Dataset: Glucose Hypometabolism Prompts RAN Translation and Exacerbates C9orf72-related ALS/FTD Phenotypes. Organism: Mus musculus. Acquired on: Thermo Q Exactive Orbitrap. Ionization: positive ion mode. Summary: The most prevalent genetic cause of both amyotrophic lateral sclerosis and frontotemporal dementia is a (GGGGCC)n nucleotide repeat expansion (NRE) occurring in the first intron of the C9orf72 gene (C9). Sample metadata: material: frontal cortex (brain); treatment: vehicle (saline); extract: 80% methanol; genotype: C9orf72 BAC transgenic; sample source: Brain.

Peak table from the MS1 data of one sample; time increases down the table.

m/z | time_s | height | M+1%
220.117 | 555 | 2.4e4 | -
127.050 | 556 | 3.5e5 | 5
260.171 | 556 | 1.2e5 | -
82.048 | 556 | 5.1e4 | -
365.173 | 556 | 4.4e4 | -
228.195 | 556 | 3.0e4 | -
113.090 | 556 | 2.7e4 | -
209.034 | 556 | 2.6e4 | -
322.909 | 557 | 5.5e4 | -
207.097 | 557 | 4.5e4 | -
168.065 | 557 | 4.3e4 | -
106.090 | 557 | 3.0e4 | -
185.091 | 557 | 2.8e4 | -
457.110 | 557 | 2.7e4 | -
163.139 | 557 | 2.7e4 | -
308.090 | 557 | 2.7e4 | -
89.071 | 557 | 2.6e4 | -
180.086 | 557 | 2.4e4 | -
400.886 | 557 | 2.3e4 | -
237.910 | 557 | 2.3e4 | -
142.049 | 557 | 2.3e4 | -
96.044 | 558 | 8.2e4 | -
206.102 | 558 | 7.2e4 | -
170.095 | 558 | 5.8e4 | -
189.134 | 558 | 3.9e4 | -
371.112 | 558 | 3.6e4 | -
247.128 | 558 | 3.2e4 | -
210.169 | 558 | 2.1e4 | -
263.073 | 560 | 2.9e5 | 9
163.053 | 560 | 2.4e5 | -
156.076 | 560 | 1.4e5 | 9
162.076 | 560 | 5.5e4 | -
261.143 | 560 | 5.4e4 | -
188.034 | 560 | 4.5e4 | -
321.164 | 560 | 4.1e4 | -
393.296 | 560 | 3.0e4 | -
175.118 | 560 | 2.5e4 | -
232.117 | 560 | 2.3e4 | -
112.087 | 561 | 4.0e5 | -
148.096 | 561 | 2.4e5 | -
276.143 | 561 | 1.9e5 | 12
230.113 | 561 | 1.8e5 | -
233.149 | 561 | 1.8e5 | -
243.108 | 561 | 1.3e5 | -
207.123 | 561 | 1.2e5 | -
272.159 | 561 | 1.0e5 | -
231.144 | 561 | 1.0e5 | -
235.912 | 561 | 8.5e4 | -
186.123 | 561 | 7.2e4 | -
165.113 | 561 | 5.3e4 | -
193.143 | 561 | 4.7e4 | -
198.167 | 561 | 4.5e4 | -
137.065 | 561 | 4.1e4 | -
307.095 | 561 | 3.9e4 | -
310.113 | 561 | 3.4e4 | -
184.060 | 561 | 2.5e4 | -
233.914 | 562 | 1.1e5 | -
198.974 | 562 | 1.0e5 | -
214.090 | 562 | 8.2e4 | -
276.191 | 562 | 8.1e4 | -
113.071 | 562 | 8.0e4 | -
239.138 | 562 | 4.3e4 | -
172.036 | 562 | 4.0e4 | -
255.157 | 562 | 2.3e4 | -
198.042 | 564 | 1.1e5 | -
198.088 | 564 | 1.1e5 | -
262.127 | 564 | 1.1e5 | -
248.169 | 564 | 6.2e4 | -
186.112 | 564 | 2.8e4 | -
203.138 | 565 | 2.4e5 | -
168.122 | 565 | 1.2e5 | -
384.064 | 565 | 1.1e5 | -
336.086 | 566 | 2.5e5 | -
362.082 | 566 | 2.4e5 | -
215.157 | 566 | 2.2e5 | -
195.122 | 566 | 2.0e5 | -
210.053 | 566 | 1.5e5 | -
235.024 | 566 | 1.4e5 | -
198.112 | 566 | 1.1e5 | -
356.076 | 566 | 1.0e5 | -
176.040 | 566 | 9.2e4 | -
361.086 | 566 | 8.1e4 | -
262.035 | 566 | 7.9e4 | -
158.117 | 566 | 7.5e4 | -
362.093 | 566 | 5.4e4 | -
296.065 | 567 | 3.1e5 | -
89.059 | 567 | 8.9e4 | -
112.112 | 567 | 7.7e4 | -
124.039 | 567 | 7.0e4 | -
411.160 | 568 | 3.9e5 | -
668.261 | 568 | 1.8e5 | -
542.229 | 570 | 3.9e5 | -
72.055 | 570 | 2.4e5 | -
646.279 | 570 | 2.4e5 | -
258.091 | 570 | 1.5e5 | -
786.160 | 570 | 1.5e5 | -
241.129 | 571 | 3.2e5 | -
184.073 | 571 | 2.3e5 | -
132.109 | 571 | 1.1e5 | -
316.162 | 571 | 4.0e4 | -
132.116 | 572 | 3.4e5 | -
87.078 | 573 | 2.5e5 | -
259.106 | 573 | 2.1e5 | -
673.297 | 573 | 1.4e5 | -
543.232 | 573 | 1.3e5 | -
782.384 | 573 | 7.1e4 | -
493.151 | 573 | 6.4e4 | -
271.070 | 574 | 2.2e5 | -
788.422 | 576 | 1.7e5 | -
86.060 | 576 | 1.5e5 | -
230.044 | 577 | 1.4e5 | -
177.074 | 577 | 7.8e4 | -
266.153 | 577 | 7.4e4 | -
90.053 | 577 | 7.3e4 | -
521.250 | 577 | 6.5e4 | -
261.117 | 577 | 4.8e4 | -
87.078 | 578 | 3.7e5 | -
195.085 | 578 | 1.4e5 | -
128.143 | 579 | 2.1e5 | -
918.489 | 579 | 1.7e5 | -
798.411 | 579 | 1.5e5 | -
852.955 | 579 | 1.4e5 | -
87.055 | 579 | 6.7e4 | -
809.402 | 580 | 3.3e5 | 51
863.945 | 580 | 7.1e4 | -
72.055 | 582 | 2.8e5 | -
249.155 | 582 | 2.3e5 | -
255.093 | 582 | 6.8e4 | -
255.144 | 584 | 3.8e5 | -
132.097 | 585 | 3.4e5 | -
87.078 | 585 | 2.9e5 | -
131.162 | 585 | 7.3e4 | -
163.071 | 588 | 1.5e5 | -
361.152 | 588 | 5.3e4 | -
74.060 | 589 | 2.9e5 | -
186.105 | 589 | 2.8e5 | -
162.112 | 589 | 2.5e5 | -
132.044 | 590 | 2.5e5 | -
132.111 | 590 | 1.5e5 | -
110.060 | 590 | 1.1e5 | -
376.175 | 590 | 4.0e4 | -
72.055 | 591 | 1.9e5 | -
245.135 | 591 | 1.6e5 | -
161.092 | 591 | 1.5e5 | -
96.044 | 591 | 1.0e5 | -
97.076 | 591 | 5.3e4 | -
102.055 | 593 | 3.7e5 | -
132.047 | 593 | 1.7e5 | -
126.102 | 593 | 1.1e5 | -
385.229 | 593 | 4.5e4 | -
295.098 | 593 | 4.4e4 | -
91.052 | 593 | 4.2e4 | -
365.104 | 594 | 3.5e5 | -
277.161 | 594 | 2.5e5 | -
195.122 | 594 | 2.0e5 | -
115.063 | 594 | 2.0e5 | -
252.077 | 594 | 1.8e5 | -
185.164 | 594 | 1.4e5 | -
176.040 | 594 | 1.3e5 | -
232.091 | 594 | 1.2e5 | -
287.145 | 594 | 1.0e5 | -
100.112 | 594 | 6.3e4 | -
325.112 | 594 | 3.9e4 | -
142.122 | 595 | 2.4e5 | -
133.061 | 595 | 2.0e5 | -
164.029 | 595 | 1.9e5 | -
210.053 | 595 | 1.5e5 | -
193.143 | 595 | 6.9e4 | -
112.087 | 596 | 3.6e5 | -
160.107 | 596 | 1.5e5 | -
255.163 | 596 | 1.3e5 | -
200.022 | 596 | 1.2e5 | -
166.097 | 596 | 1.0e5 | -
186.185 | 596 | 6.9e4 | -
178.058 | 597 | 2.4e5 | -
116.107 | 597 | 1.4e5 | -
128.081 | 597 | 7.5e4 | -
129.102 | 597 | 7.5e4 | -
223.057 | 597 | 5.6e4 | -
245.106 | 599 | 2.6e5 | -
206.077 | 599 | 1.6e5 | -
115.086 | 599 | 1.0e5 | -
94.052 | 599 | 8.7e4 | -
112.112 | 599 | 7.7e4 | -
235.024 | 599 | 6.1e4 | -
84.080 | 599 | 4.9e4 | -
180.044 | 599 | 2.6e4 | -
236.112 | 600 | 2.4e5 | -
139.086 | 600 | 5.9e4 | -
304.174 | 600 | 4.8e4 | -
108.068 | 600 | 4.7e4 | -
344.089 | 600 | 2.4e4 | -
291.020 | 601 | 9.8e4 | -
132.043 | 601 | 8.5e4 | -
167.081 | 601 | 7.6e4 | -
225.071 | 601 | 7.0e4 | -
207.079 | 601 | 7.0e4 | -
194.102 | 601 | 6.8e4 | -
99.055 | 601 | 6.3e4 | -
200.040 | 601 | 6.0e4 | -
